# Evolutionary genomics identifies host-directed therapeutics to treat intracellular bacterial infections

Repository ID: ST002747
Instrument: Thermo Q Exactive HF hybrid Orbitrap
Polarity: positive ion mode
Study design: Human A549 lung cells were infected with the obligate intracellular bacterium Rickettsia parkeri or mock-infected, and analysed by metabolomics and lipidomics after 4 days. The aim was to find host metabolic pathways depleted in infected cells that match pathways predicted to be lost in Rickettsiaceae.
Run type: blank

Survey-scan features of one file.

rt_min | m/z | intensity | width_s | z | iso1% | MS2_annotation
2.81 | 74.096 | 4.4e6 | 2 | - | - |
2.81 | 113.964 | 1.4e6 | 19 | 1 | 3 |
2.83 | 118.065 | 4.1e6 | 4 | - | - |
2.85 | 100.076 | 2.3e6 | 1 | - | - |
2.87 | 100.076 | 2.5e6 | 2 | - | - |
2.90 | 185.097 | 2.4e6 | 9 | 1 | 9 |
2.90 | 80.050 | 1.4e6 | 2 | - | - |
2.90 | 74.096 | 4.6e6 | 6 | - | - |
2.90 | 100.076 | 2.5e6 | 5 | - | - |
2.91 | 102.128 | 4.2e6 | 3 | - | - | C6H16N+
2.91 | 83.060 | 1.4e6 | 3 | - | - |
2.93 | 83.060 | 1.5e6 | 3 | - | - |
2.93 | 61.040 | 1.4e6 | 1 | - | - |
2.97 | 102.128 | 6.8e6 | 3 | - | - | C6H16N+
2.98 | 83.060 | 1.4e6 | 5 | - | - |
2.99 | 102.128 | 8.7e6 | 3 | - | - | C6H16N+
2.99 | 141.959 | 5.3e6 | 3 | - | - |
2.99 | 112.112 | 2.5e6 | 2 | - | - | C7H14N+
2.99 | 61.040 | 1.4e6 | 14 | - | - |
2.99 | 100.076 | 2.7e6 | 5 | - | - |
3.02 | 112.112 | 3.0e6 | 2 | - | - | C7H14N+
3.04 | 102.128 | 8.8e6 | 4 | - | - | C6H16N+
3.06 | 112.112 | 3.6e6 | 4 | - | - | C7H14N+
3.12 | 112.112 | 3.8e6 | 2 | - | - | C7H14N+
3.12 | 83.060 | 1.8e6 | 5 | - | - |
3.15 | 100.076 | 2.7e6 | 9 | - | - |
3.17 | 112.112 | 3.7e6 | 3 | - | - | C7H14N+
3.18 | 118.065 | 4.2e6 | 10 | - | - |
3.20 | 102.128 | 2.2e6 | 2 | - | - |
3.21 | 102.128 | 2.1e6 | 2 | - | - |
3.22 | 100.076 | 2.7e6 | 9 | - | - |
3.25 | 74.096 | 4.8e6 | 27 | - | - |
3.25 | 141.959 | 4.7e6 | 3 | - | - |
3.25 | 112.112 | 4.2e6 | 3 | - | - | C7H14N+
3.27 | 119.126 | 1.6e6 | 15 | - | - |
3.28 | 118.065 | 4.1e6 | 8 | - | - |
3.32 | 112.112 | 3.9e6 | 4 | - | - | C7H14N+
3.33 | 100.076 | 2.6e6 | 5 | - | - |
3.33 | 119.126 | 2.8e6 | 7 | 1 | 6 |
3.36 | 112.112 | 4.0e6 | 2 | - | - | C7H14N+
3.39 | 112.112 | 3.8e6 | 2 | - | - | C7H14N+
3.40 | 74.096 | 4.4e6 | 2 | - | - |
3.40 | 80.049 | 1.4e6 | 12 | - | - |
3.41 | 141.959 | 4.1e6 | 5 | - | - |
3.44 | 118.065 | 4.1e6 | 7 | - | - |
3.44 | 74.096 | 4.4e6 | 5 | - | - |
3.45 | 100.076 | 2.6e6 | 7 | - | - |
3.46 | 136.062 | 1.5e6 | 102 | - | - | C5H6N5+
3.49 | 74.096 | 4.5e6 | 2 | - | - |
3.49 | 112.112 | 4.0e6 | 3 | - | - | C7H14N+
3.49 | 139.050 | 4.0e6 | 10 | 1 | 8 | Urocanic acid, C6H6N2O2 [M+H]+
3.50 | 102.128 | 5.3e6 | 11 | - | - | C6H16N+
3.50 | 141.959 | 3.9e6 | 3 | - | - |
3.51 | 112.112 | 3.9e6 | 5 | - | - | C7H14N+
3.54 | 118.065 | 4.1e6 | 9 | - | - |
3.54 | 100.076 | 2.5e6 | 3 | - | - |
3.55 | 141.959 | 3.7e6 | 2 | - | - |
3.58 | 100.076 | 2.6e6 | 4 | - | - |
3.59 | 112.112 | 3.8e6 | 4 | - | - | C7H14N+
3.66 | 102.128 | 2.7e6 | 2 | - | - | C6H16N+
3.68 | 141.959 | 3.7e6 | 2 | - | - |
3.69 | 112.112 | 4.2e6 | 4 | - | - | C7H14N+
3.69 | 100.076 | 2.7e6 | 8 | - | - |
3.69 | 80.049 | 1.5e6 | 3 | - | - |
3.72 | 141.959 | 3.4e6 | 2 | - | - |
3.73 | 118.123 | 9.0e6 | 5 | - | - | C6H16NO+
3.73 | 112.112 | 4.0e6 | 2 | - | - | C7H14N+
3.73 | 80.049 | 1.4e6 | 8 | - | - |
3.76 | 118.123 | 1.0e7 | 3 | - | - | C6H16NO+
3.76 | 112.112 | 4.1e6 | 2 | - | - | C7H14N+
3.76 | 102.128 | 2.7e6 | 5 | - | - | C6H16N+
3.77 | 118.065 | 4.1e6 | 2 | - | - |
3.79 | 112.112 | 4.0e6 | 2 | - | - | C7H14N+
3.83 | 112.112 | 4.0e6 | 5 | - | - | C7H14N+
3.83 | 102.128 | 2.8e6 | 4 | - | - | C6H16N+
3.83 | 100.076 | 2.5e6 | 5 | 1 | 6 |
3.85 | 141.959 | 3.1e6 | 2 | - | - |
3.87 | 118.123 | 1.1e7 | 7 | 1 | 10 | C6H16NO+
3.87 | 80.049 | 1.4e6 | 3 | - | - |
3.88 | 118.065 | 4.4e6 | 6 | - | - |
3.90 | 141.959 | 3.2e6 | 2 | - | - |
3.92 | 118.065 | 4.4e6 | 7 | - | - |
3.92 | 141.959 | 3.2e6 | 2 | - | - |
3.94 | 100.076 | 2.6e6 | 8 | - | - |
3.95 | 112.112 | 3.7e6 | 3 | - | - | C7H14N+
3.98 | 74.096 | 4.6e6 | 5 | - | - |
3.98 | 118.123 | 4.4e6 | 2 | - | - | C6H16NO+
3.98 | 83.060 | 1.4e6 | 2 | - | - |
3.98 | 112.112 | 4.0e6 | 2 | - | - | C7H14N+
3.98 | 141.959 | 3.2e6 | 10 | - | - |
4.01 | 100.076 | 2.5e6 | 4 | - | - |
4.03 | 112.112 | 4.0e6 | 3 | - | - | C7H14N+
4.05 | 118.065 | 4.3e6 | 6 | - | - |
4.07 | 112.112 | 4.1e6 | 4 | - | - | C7H14N+
4.11 | 80.049 | 1.5e6 | 5 | - | - |
4.14 | 112.112 | 4.2e6 | 3 | - | - | C7H14N+
4.14 | 146.980 | 1.5e6 | 32 | - | - |
4.14 | 141.959 | 3.2e6 | 2 | - | - |
4.17 | 100.076 | 2.6e6 | 8 | - | - |
4.21 | 74.096 | 5.2e6 | 4 | - | - |
4.21 | 141.959 | 3.4e6 | 4 | - | - |
4.22 | 112.112 | 4.4e6 | 7 | - | - | C7H14N+
4.22 | 102.128 | 3.3e6 | 14 | - | - | C6H16N+
4.22 | 100.076 | 2.6e6 | 3 | - | - |
4.25 | 100.076 | 2.5e6 | 2 | - | - |
4.28 | 118.065 | 5.2e6 | 15 | - | - |
4.28 | 141.959 | 4.1e6 | 4 | - | - |
4.30 | 83.060 | 1.5e6 | 7 | - | - |
4.31 | 112.112 | 4.7e6 | 5 | - | - | C7H14N+
4.31 | 100.076 | 2.7e6 | 5 | - | - |
4.33 | 141.959 | 4.4e6 | 3 | - | - |
4.34 | 74.096 | 8.4e6 | 3 | - | - |
4.34 | 102.128 | 3.5e6 | 6 | - | - | C6H16N+
4.37 | 100.076 | 2.5e6 | 2 | - | - |
4.39 | 100.076 | 2.5e6 | 3 | - | - |
4.40 | 112.112 | 4.9e6 | 5 | - | - | C7H14N+
4.41 | 100.076 | 2.4e6 | 2 | - | - |
4.43 | 74.096 | 1.4e7 | 2 | - | - |
4.43 | 141.959 | 5.0e6 | 10 | - | - |
4.43 | 118.065 | 4.6e6 | 3 | - | - |
4.44 | 84.081 | 1.6e6 | 7 | - | - |
4.45 | 110.020 | 1.5e6 | 3 | - | - |
4.47 | 112.112 | 5.3e6 | 4 | - | - | C7H14N+
4.50 | 112.112 | 5.0e6 | 2 | - | - | C7H14N+
4.52 | 74.096 | 1.7e7 | 3 | - | - |
4.52 | 102.128 | 4.0e6 | 5 | - | - | C6H16N+
4.52 | 100.076 | 2.5e6 | 9 | - | - |
4.53 | 141.959 | 5.1e6 | 5 | 1 | 3 |
4.55 | 118.065 | 4.7e6 | 5 | - | - |
4.56 | 74.096 | 2.7e7 | 3 | - | - |
4.57 | 102.128 | 3.9e6 | 4 | - | - | C6H16N+
4.61 | 74.096 | 3.5e7 | 2 | 1 | 0 |
4.63 | 74.096 | 3.3e7 | 4 | 1 | 5 |
4.63 | 112.112 | 5.6e6 | 7 | - | - | C7H14N+
4.63 | 102.128 | 4.6e6 | 6 | - | - | C6H16N+
4.63 | 138.995 | 2.2e6 | 78 | 1 | 5 |
4.63 | 136.062 | 1.5e6 | 49 | - | - | C5H6N5+
4.67 | 118.065 | 4.9e6 | 3 | - | - |
4.68 | 141.959 | 5.1e6 | 3 | - | - |
4.70 | 112.112 | 5.7e6 | 6 | - | - | C7H14N+
4.70 | 132.102 | 1.3e6 | 12 | 1 | 7 |
4.74 | 118.065 | 5.1e6 | 3 | - | - |
4.74 | 141.959 | 5.0e6 | 3 | - | - |
4.75 | 118.123 | 2.1e6 | 7 | - | - |
4.77 | 112.112 | 5.8e6 | 5 | - | - | C7H14N+
4.77 | 141.959 | 5.1e6 | 2 | - | - |
4.77 | 110.020 | 1.7e6 | 21 | - | - |
4.77 | 83.060 | 2.2e6 | 20 | - | - |
4.79 | 100.076 | 2.6e6 | 19 | - | - |
4.79 | 100.112 | 2.5e6 | 5 | - | - |
4.81 | 141.959 | 5.1e6 | 15 | 1 | 4 |
4.82 | 117.085 | 1.3e7 | 3 | - | - |
4.82 | 74.096 | 5.9e6 | 8 | - | - |
4.82 | 102.128 | 5.1e6 | 8 | - | - | C6H16N+
4.82 | 118.123 | 2.8e6 | 5 | - | - |
4.82 | 146.980 | 1.5e6 | 65 | - | - |
4.85 | 118.065 | 5.6e6 | 2 | - | - |
4.87 | 112.112 | 5.6e6 | 3 | 1 | 9 | C7H14N+
4.88 | 117.085 | 1.9e7 | 5 | 1 | 4 |
4.89 | 102.128 | 4.8e6 | 1 | - | - | C6H16N+
4.89 | 110.020 | 1.7e6 | 19 | - | - |
4.90 | 112.112 | 6.3e6 | 7 | - | - | C7H14N+
4.90 | 83.060 | 2.4e6 | 4 | 1 | 5 |
4.90 | 60.045 | 1.3e6 | 51 | - | - |
4.92 | 74.096 | 5.8e6 | 3 | - | - |
4.93 | 118.065 | 5.8e6 | 7 | - | - |
4.97 | 102.128 | 5.3e6 | 5 | - | - | C6H16N+
4.97 | 100.076 | 2.5e6 | 5 | - | - |
4.97 | 83.060 | 2.5e6 | 4 | - | - |
5.02 | 118.065 | 5.6e6 | 4 | - | - |
5.02 | 102.128 | 5.5e6 | 3 | 1 | 7 | C6H16N+
5.02 | 100.112 | 4.9e6 | 2 | - | - | C6H14N+
5.02 | 83.060 | 2.4e6 | 4 | - | - |
5.04 | 100.112 | 6.4e6 | 2 | 1 | 6 | Cyclohexylamine, C6H13N [M+H]+
5.06 | 141.959 | 4.7e6 | 2 | - | - |
5.06 | 112.112 | 4.1e6 | 3 | - | - | C7H14N+
5.06 | 84.081 | 3.6e6 | 23 | - | - |
5.06 | 100.076 | 2.4e6 | 3 | - | - |
5.06 | 113.163 | 1.7e6 | 2 | - | - |
5.09 | 118.065 | 5.5e6 | 5 | - | - |
5.09 | 141.959 | 4.4e6 | 5 | 1 | 2 |
5.09 | 84.081 | 3.4e6 | 4 | - | - |
5.11 | 83.060 | 2.4e6 | 5 | - | - |
5.11 | 61.040 | 1.3e6 | 12 | - | - |
5.14 | 107.126 | 1.3e6 | 2 | - | - |
5.15 | 113.163 | 1.5e7 | 3 | - | - |
5.16 | 74.096 | 6.0e6 | 3 | - | - |
5.16 | 84.081 | 3.4e6 | 2 | - | - |
5.16 | 100.076 | 2.4e6 | 7 | - | - |
5.16 | 83.060 | 2.3e6 | 10 | - | - |
5.17 | 141.959 | 3.9e6 | 5 | - | - |
5.17 | 113.163 | 1.8e7 | 4 | 1 | 5 |
5.18 | 104.107 | 5.4e6 | 6 | 1 | 5 |
5.18 | 107.126 | 2.6e6 | 5 | 1 | 7 |
5.19 | 84.081 | 3.1e6 | 2 | - | - |
5.21 | 100.076 | 2.4e6 | 5 | - | - |
5.24 | 74.096 | 5.8e6 | 4 | - | - |
5.25 | 110.020 | 1.5e6 | 14 | - | - |
5.26 | 141.959 | 3.7e6 | 3 | - | - |
5.26 | 100.076 | 2.4e6 | 3 | - | - |
